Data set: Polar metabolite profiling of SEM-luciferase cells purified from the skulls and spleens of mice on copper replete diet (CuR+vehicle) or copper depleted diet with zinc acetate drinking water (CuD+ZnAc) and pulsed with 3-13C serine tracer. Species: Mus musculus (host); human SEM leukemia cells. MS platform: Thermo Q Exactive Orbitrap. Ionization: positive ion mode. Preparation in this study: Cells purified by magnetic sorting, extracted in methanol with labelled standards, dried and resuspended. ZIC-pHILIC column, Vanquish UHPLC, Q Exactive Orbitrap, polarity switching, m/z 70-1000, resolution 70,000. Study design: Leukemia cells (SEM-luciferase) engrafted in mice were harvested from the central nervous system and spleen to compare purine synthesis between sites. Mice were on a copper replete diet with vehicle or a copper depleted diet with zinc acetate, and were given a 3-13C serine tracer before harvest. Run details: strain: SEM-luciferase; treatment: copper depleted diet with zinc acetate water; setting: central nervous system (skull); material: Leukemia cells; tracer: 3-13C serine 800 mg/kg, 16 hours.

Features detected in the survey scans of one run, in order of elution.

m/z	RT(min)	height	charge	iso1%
156.101	3.80	1.4e5	-	-
178.117	3.80	1.3e5	-	-
253.098	3.81	1.1e6	1	24
454.108	3.81	5.4e5	-	-
562.024	3.81	4.8e5	1	34
166.091	3.81	4.0e5	-	-
120.084	3.81	3.4e5	-	-
752.484	3.81	2.1e5	-	-
91.054	3.81	2.0e5	-	-
810.025	3.81	1.9e5	-	-
780.558	3.81	1.5e5	-	-
162.091	3.81	1.4e5	-	-
334.296	3.81	1.1e5	-	-
750.511	3.81	1.1e5	-	-
311.025	3.83	1.7e5	-	-
414.214	3.83	1.6e5	-	-
435.913	3.83	1.2e5	-	-
334.099	3.85	4.6e5	-	-
121.077	3.85	2.6e5	-	-
869.915	3.85	2.2e5	-	-
90.107	3.85	2.1e5	-	-
150.127	3.85	1.9e5	-	-
158.089	3.85	1.8e5	-	-
285.196	3.85	1.4e5	-	-
90.217	3.85	1.4e5	-	-
774.603	3.85	1.4e5	-	-
199.115	3.85	1.4e5	-	-
114.072	3.85	1.2e5	-	-
483.378	3.85	1.1e5	-	-
144.080	3.87	6.9e5	-	-
166.079	3.87	5.9e5	-	-
122.087	3.87	2.4e5	-	-
791.594	3.87	1.5e5	-	-
796.511	3.87	1.2e5	-	-
720.555	3.87	1.2e5	-	-
297.231	3.89	1.6e5	-	-
271.037	3.89	1.5e5	-	-
333.285	3.89	1.3e5	-	-
168.093	3.91	3.8e5	-	-
413.930	3.91	1.2e5	-	-
